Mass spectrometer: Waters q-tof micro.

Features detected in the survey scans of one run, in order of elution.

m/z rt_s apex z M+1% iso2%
907.623 346 2.9e3 - - -
784.613 346 2.3e3 - - -
778.572 346 1.8e3 - - -
757.594 346 5.6e3 - - -
788.636 346 3.9e3 - - -
787.607 346 2.6e3 - - -
849.649 346 3.0e3 - - -
824.674 346 2.3e3 - - -
686.516 346 1.8e3 1 46 -
854.607 347 7.8e3 - - -
762.634 347 6.5e3 1 63 13
733.593 347 5.8e3 - - -
850.666 347 5.7e3 - - -
900.716 347 3.4e3 1 49 25
875.701 347 2.6e3 - - -
825.624 347 2.4e3 - - -
645.528 347 1.9e3 - - -
706.576 347 8.1e3 1 45 13
664.587 347 5.1e3 1 41 -
932.635 347 3.4e3 1 56 -
754.569 347 2.0e3 1 50 -
365.305 347 1.5e3 - - -
906.621 348 6.3e3 - - -
749.617 348 1.5e3 - - -
888.643 348 1.4e3 1 45 -
881.620 348 4.6e3 - - -
791.553 348 1.7e3 - - -
184.074 348 2.1e3 - - -
851.647 348 8.7e3 1 50 18
903.655 348 5.8e3 1 51 17
890.663 348 5.7e3 1 56 -
907.633 348 3.6e3 - - -
829.592 348 3.3e3 - - -
786.625 348 2.7e3 - - -
629.559 348 1.8e3 - - -
628.551 348 1.5e3 - - -
880.606 349 6.4e3 1 56 23
946.722 349 3.5e3 1 62 -
855.621 349 1.9e3 - - -
808.606 349 1.5e3 - - -
968.701 349 2.0e3 1 57 -
629.550 349 1.9e3 - - -
830.594 349 1.6e3 - - -
850.680 349 2.6e3 - - -
848.673 349 4.2e3 - - -
698.258 349 1.0e4 1 60 51
874.680 350 3.8e3 1 54 -
784.610 350 2.2e3 - - -
825.610 350 1.3e3 - - -
669.544 350 4.5e3 - - -
685.517 350 4.9e3 1 39 -
786.602 350 2.4e3 - - -
644.581 350 1.9e3 - - -
757.607 350 1.5e3 - - -
876.657 351 3.1e3 1 62 -
678.652 351 1.1e4 1 49 9
810.639 351 3.0e3 1 43 -
848.653 351 3.0e3 - - -
664.635 351 2.9e3 1 48 -
809.640 351 2.7e3 - - -
846.681 351 2.0e3 1 57 -
871.688 351 1.8e3 - - -
665.581 351 1.7e3 - - -
838.657 351 1.0e4 - - -
840.659 351 2.0e3 - - -
758.615 351 1.3e3 - - -
746.591 351 1.5e3 - - -
852.678 351 5.1e3 1 50 13
809.649 351 4.0e3 1 75 -
664.627 351 3.5e3 1 39 -
680.665 351 1.4e3 - - -
709.514 352 2.0e3 - - -
828.659 352 2.0e3 - - -
838.671 352 5.8e3 - - -
872.616 352 2.2e3 1 37 -
916.677 352 1.9e3 - - -
801.659 352 1.4e3 - - -
894.696 352 1.2e4 1 59 -
690.650 352 7.7e3 1 49 -
762.634 352 6.3e3 1 48 11
812.608 352 1.5e3 - - -
719.701 352 1.4e3 1 52 -
313.274 352 1.4e3 - - -
808.662 354 1.4e3 - - -
652.634 354 8.5e3 1 46 -
638.618 354 2.1e3 1 46 -
822.598 354 3.6e3 1 50 -
594.583 354 8.9e3 1 52 10
632.538 354 7.9e3 1 47 19
802.624 354 3.8e3 - - -
761.585 355 2.0e3 - - -
794.599 355 1.7e3 1 58 -
659.561 355 4.2e3 - - -
898.676 355 1.9e3 - - -
790.662 355 1.8e3 - - -
620.598 355 1.1e4 1 45 -
824.618 355 9.1e3 1 47 -
678.651 355 8.1e3 1 54 -
659.553 355 4.0e3 1 34 -
796.589 355 2.8e3 - - -
